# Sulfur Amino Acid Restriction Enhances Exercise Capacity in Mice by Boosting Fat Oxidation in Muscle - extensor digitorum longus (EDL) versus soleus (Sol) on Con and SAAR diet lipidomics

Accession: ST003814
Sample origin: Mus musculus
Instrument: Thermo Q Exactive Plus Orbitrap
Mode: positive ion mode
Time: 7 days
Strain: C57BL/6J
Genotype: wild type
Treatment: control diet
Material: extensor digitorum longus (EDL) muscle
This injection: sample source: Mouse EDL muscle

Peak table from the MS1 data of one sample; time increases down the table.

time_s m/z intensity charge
837 965.910 4.3e5 -
837 781.863 3.4e5 -
837 865.623 2.7e5 -
837 906.598 1.8e5 -
838 693.685 6.7e5 1
838 840.619 4.3e5 -
838 820.523 2.9e5 -
838 550.628 2.6e5 1
840 384.325 5.2e5 1
840 383.330 2.3e5 -
840 833.346 2.1e5 -
840 796.525 2.0e5 -
840 445.367 1.9e5 -
840 890.636 1.7e5 -
840 423.361 1.6e5 -
841 768.551 4.5e5 -
841 809.309 3.8e5 1
841 744.552 3.4e5 1
841 437.434 2.5e5 -
841 831.813 1.9e5 1
841 370.354 1.8e5 -
842 369.351 4.0e5 -
842 717.561 2.4e5 -
842 765.189 2.0e5 1
844 718.574 6.0e5 1
844 807.849 5.6e5 1
844 447.346 3.1e5 1
844 809.329 2.6e5 -
845 512.430 5.8e5 1
845 677.432 4.7e5 1
845 866.637 3.7e5 1
845 730.682 3.2e5 -
845 623.480 3.2e5 1
845 763.847 3.1e5 1
845 769.555 2.3e5 -
845 696.648 2.1e5 -
845 851.625 2.1e5 1
845 750.600 1.8e5 -
845 739.574 1.7e5 -
845 765.206 1.7e5 -
845 730.974 1.6e5 -
845 695.643 1.5e5 -
846 882.599 9.4e5 1
846 694.459 6.2e5 1
846 642.317 3.9e5 1
846 397.367 3.7e5 1
846 665.594 3.5e5 -
846 846.540 3.0e5 1
846 881.638 2.9e5 1
846 819.571 1.9e5 2
846 446.362 1.5e5 -
846 738.503 1.5e5 -
846 659.343 1.4e5 -
848 753.587 1.0e6 1
848 722.512 5.0e5 1
848 762.504 2.5e5 1
848 482.362 2.1e5 -
848 419.261 1.5e5 -
849 746.511 2.9e5 1
849 458.102 2.7e5 1
849 708.609 1.6e5 -
851 733.930 3.8e5 1
851 783.881 1.9e5 1
852 864.552 8.3e5 1
852 735.200 4.4e5 1
852 785.732 2.9e5 -
852 785.281 1.9e5 -
852 851.684 1.6e5 -
852 822.538 1.5e5 -
853 818.564 3.3e5 -
853 792.619 3.2e5 1
853 770.568 2.3e5 -
853 666.600 2.1e5 -
853 791.243 2.1e5 1
855 649.518 7.3e5 1
855 907.652 2.9e5 1
855 665.581 2.8e5 1
855 668.615 2.7e5 1
855 634.540 2.6e5 1
855 622.540 2.4e5 -
855 773.732 2.4e5 1
855 863.625 2.0e5 -
855 689.559 1.8e5 -
855 842.636 1.8e5 -
855 659.599 1.8e5 -
855 730.654 1.7e5 -
855 768.755 1.6e5 -
856 858.600 1.1e6 1
856 631.446 5.0e5 1
856 759.671 4.5e5 -
856 802.739 3.3e5 -
856 759.717 2.1e5 -
856 700.607 1.8e5 -
856 789.832 1.8e5 -
856 795.572 1.8e5 -
856 877.642 1.7e5 1
856 776.713 1.5e5 -
856 744.680 1.5e5 -
856 557.417 1.5e5 -
858 788.520 5.7e5 1
858 674.511 4.2e5 1
858 746.284 2.4e5 -
858 413.265 1.6e5 -
858 552.462 1.5e5 -
858 451.450 1.5e5 -
859 429.372 7.7e5 1
859 862.533 2.0e5 -
859 625.519 1.8e5 1
860 757.622 4.5e5 1
862 759.915 1.1e6 1
862 760.345 2.5e5 1
863 761.251 1.1e6 1
863 819.640 3.0e5 -
863 833.674 2.0e5 -
863 773.076 1.8e5 -
863 760.820 1.8e5 1
864 771.572 8.6e5 2
864 744.592 8.0e5 1
864 586.437 3.8e5 1
864 877.699 3.7e5 1
864 734.625 3.0e5 -
866 692.521 8.0e5 1
866 760.922 4.3e5 3
866 846.599 3.9e5 1
866 762.265 3.3e5 -
866 783.068 2.1e5 -
866 864.568 2.1e5 -
866 861.705 1.6e5 -
867 798.540 7.9e5 1
867 818.636 5.1e5 -
867 728.603 5.0e5 1
867 561.560 2.4e5 -
869 750.590 2.7e5 -
869 650.644 2.6e5 -
869 754.739 2.3e5 -
869 800.518 2.2e5 -
870 768.588 1.4e6 1
870 607.391 4.7e5 1
870 783.636 3.1e5 -
870 618.544 1.7e5 -
870 732.590 1.7e5 -
871 563.575 9.2e5 1
871 607.508 6.6e5 1
871 814.571 4.6e5 1
871 552.404 4.3e5 -
871 613.271 3.6e5 1
871 718.616 3.3e5 -
871 730.538 3.1e5 1
871 730.653 2.8e5 1
871 553.407 2.7e5 -
871 444.419 2.3e5 -
871 693.685 2.2e5 -
871 550.628 2.1e5 -
871 325.309 2.1e5 -
871 680.479 1.8e5 -
871 508.282 1.8e5 -
871 468.389 1.6e5 -
871 541.422 1.5e5 -
871 691.598 1.5e5 -
871 590.425 1.5e5 -
873 713.654 1.3e6 -
873 698.263 9.6e5 1
873 702.649 7.6e5 1
873 537.878 6.8e5 -
873 665.596 6.7e5 -
873 754.537 6.5e5 1
873 865.642 4.3e5 1
873 404.315 4.0e5 -
873 266.284 3.8e5 -
873 385.273 3.5e5 1
873 746.570 3.5e5 1
873 447.346 3.2e5 1
873 747.873 3.0e5 -
873 776.616 2.9e5 1
873 364.260 2.5e5 -
873 752.760 2.4e5 -
873 321.314 2.1e5 -
873 437.434 1.9e5 -
873 458.362 1.8e5 -
873 782.771 1.8e5 -
873 438.378 1.6e5 -
873 650.680 1.5e5 -
873 829.553 1.5e5 -
873 385.329 1.5e5 -
873 544.457 1.4e5 -
874 772.727 1.5e6 1
874 358.200 1.3e6 -
874 517.472 1.2e6 1
874 789.726 1.1e6 1
874 759.672 9.6e5 -
874 866.568 7.3e5 1
874 396.383 6.2e5 -
874 505.472 5.9e5 1
874 684.611 5.8e5 -
874 597.936 5.5e5 1
874 491.457 5.4e5 -
874 279.158 5.1e5 -
874 463.425 5.1e5 1
874 743.677 4.5e5 1
874 478.388 4.4e5 1
874 258.279 4.2e5 -
874 731.684 3.2e5 -
874 744.698 2.9e5 1
874 265.252 2.8e5 -
874 466.258 2.7e5 -
874 468.477 2.6e5 -
874 759.411 2.5e5 -
874 697.364 2.5e5 -
874 425.377 2.3e5 -
874 310.310 2.2e5 -
874 366.372 2.1e5 -
874 251.164 2.1e5 -
874 423.213 2.0e5 -
874 552.571 2.0e5 -
874 767.675 1.9e5 -
874 618.512 1.8e5 -
874 792.491 1.8e5 -
874 655.317 1.7e5 -
874 423.419 1.7e5 -
874 798.689 1.6e5 -
874 753.427 1.6e5 -
876 413.265 1.4e6 1
876 707.605 1.0e6 1
876 758.713 8.8e5 -
876 802.739 8.0e5 1
876 360.323 6.3e5 1
876 786.744 5.9e5 1
876 490.388 5.9e5 1
876 637.623 4.7e5 1
876 553.389 4.6e5 1
876 667.661 3.7e5 -
876 746.510 3.7e5 1
876 818.733 2.9e5 -
876 783.671 2.5e5 1
876 282.278 2.5e5 -
876 419.261 2.4e5 -
876 512.300 2.2e5 -
876 725.397 2.1e5 -
876 566.587 2.0e5 -
876 427.393 1.9e5 -
876 419.315 1.8e5 -
876 482.493 1.8e5 -
876 646.258 1.7e5 -
876 423.361 1.6e5 -
876 501.429 1.6e5 -
876 336.325 1.5e5 -
876 577.518 1.5e5 -
877 798.600 1.3e6 1
877 784.728 9.5e5 1
877 801.726 8.3e5 -
877 668.615 4.8e5 1
877 530.477 2.7e5 -
877 464.373 2.6e5 1
877 664.457 2.3e5 -
877 790.702 2.1e5 -
877 436.341 2.1e5 -
877 411.361 1.8e5 -
877 770.565 1.5e5 -
877 538.881 1.5e5 -
878 804.589 7.4e5 1
878 538.519 7.3e5 1
878 804.552 7.2e5 1
878 451.450 4.5e5 1
878 520.508 3.5e5 -
878 740.520 3.2e5 1
878 283.262 2.7e5 -
878 521.512 2.0e5 -
878 766.775 1.6e5 -
880 833.836 6.7e5 1
880 951.714 2.7e5 -
880 921.704 1.7e5 -
881 796.524 9.0e5 1
881 835.372 7.5e5 1
881 872.555 6.8e5 1
881 892.652 5.0e5 1
881 833.821 4.7e5 1
881 845.587 3.5e5 2
881 785.893 2.1e5 -
881 740.557 1.7e5 -
883 780.554 4.1e5 1
883 822.094 3.1e5 -
883 787.308 2.7e5 1
883 824.557 1.9e5 1
884 814.611 5.9e5 -
884 785.903 2.7e5 1
884 811.339 2.5e5 1
884 580.493 2.0e5 1
885 809.868 2.5e5 1
885 848.554 2.1e5 1
887 772.525 8.2e5 1
887 844.651 2.4e5 -
887 834.095 1.9e5 -
887 965.912 1.9e5 -
888 647.458 4.3e5 1
888 796.582 3.5e5 -
888 809.652 2.9e5 -
888 780.755 1.5e5 -
889 752.558 7.7e5 1
889 445.367 5.3e5 1
889 790.730 2.4e5 -
889 868.652 2.3e5 1
889 784.676 2.0e5 -
889 741.687 1.8e5 1
891 820.584 9.2e5 1
891 465.466 3.4e5 1
891 426.336 3.2e5 1
891 679.374 2.4e5 -
892 556.493 4.6e5 1
892 791.833 2.9e5 1
892 772.585 2.2e5 -
892 563.575 1.5e5 -
894 652.506 2.8e5 1
894 830.509 2.3e5 -
894 739.575 2.1e5 1
894 893.674 2.1e5 -
894 581.605 1.6e5 -
894 806.604 1.5e5 -
895 796.563 1.1e6 1
895 495.404 9.0e5 1
895 546.524 6.8e5 1
895 793.269 6.3e5 1
895 879.658 5.1e5 1
895 865.642 3.8e5 1
895 891.658 2.6e5 -
895 894.672 2.1e5 1
896 909.668 7.6e5 1
896 624.417 4.8e5 1
896 934.733 4.4e5 1
896 639.374 3.9e5 1
896 651.508 3.8e5 -
896 652.516 3.0e5 -
896 603.534 2.7e5 1
896 708.510 2.7e5 1
896 706.494 2.1e5 -
896 341.304 1.6e5 -
896 521.456 1.5e5 -
898 694.495 6.4e5 1
898 439.251 5.5e5 1
898 791.848 4.8e5 1
898 680.479 3.8e5 1
898 475.378 2.9e5 1
898 467.409 1.5e5 -
899 625.576 1.0e6 1
899 676.527 3.8e5 1
899 627.534 3.5e5 1
899 800.556 2.2e5 -
901 778.575 2.5e5 -
901 642.602 2.0e5 -
901 482.493 1.5e5 -
902 540.462 9.4e5 1
902 732.554 4.6e5 1
902 738.543 3.2e5 1
902 545.456 2.6e5 -
902 868.584 2.4e5 1
902 547.399 1.9e5 -
903 790.536 9.5e5 1
903 772.630 9.5e5 1
903 796.620 8.5e5 1
903 674.289 6.2e5 1
903 559.517 5.6e5 1
903 584.561 4.4e5 1
903 751.412 4.2e5 1
903 754.618 3.0e5 1
903 419.262 2.5e5 -
903 447.346 2.1e5 -
903 550.217 1.9e5 -
903 651.514 1.8e5 -
903 311.258 1.8e5 -
905 784.584 1.0e6 -
905 630.509 8.9e5 1
905 658.596 8.5e5 1
905 802.597 5.6e5 1
905 282.279 4.0e5 -
905 840.551 2.5e5 1
905 910.734 2.0e5 1
905 836.517 1.7e5 -
905 680.525 1.6e5 -
906 552.535 1.0e6 1
906 683.656 9.5e5 -
906 624.640 8.4e5 1
906 791.344 7.5e5 1
906 960.749 6.0e5 1
906 534.524 5.9e5 1
906 647.458 5.9e5 1
906 610.624 3.8e5 -
906 638.656 3.0e5 1
906 512.300 3.0e5 1
906 582.593 2.5e5 -
906 639.581 2.0e5 -
906 366.372 1.7e5 -
906 610.540 1.7e5 -
906 715.661 1.5e5 -
906 653.551 1.5e5 -
908 636.640 6.5e5 1
908 479.409 4.3e5 1
908 796.298 4.1e5 -
908 859.600 3.6e5 -
908 870.597 3.5e5 1
908 510.394 3.2e5 1
908 822.599 2.6e5 -
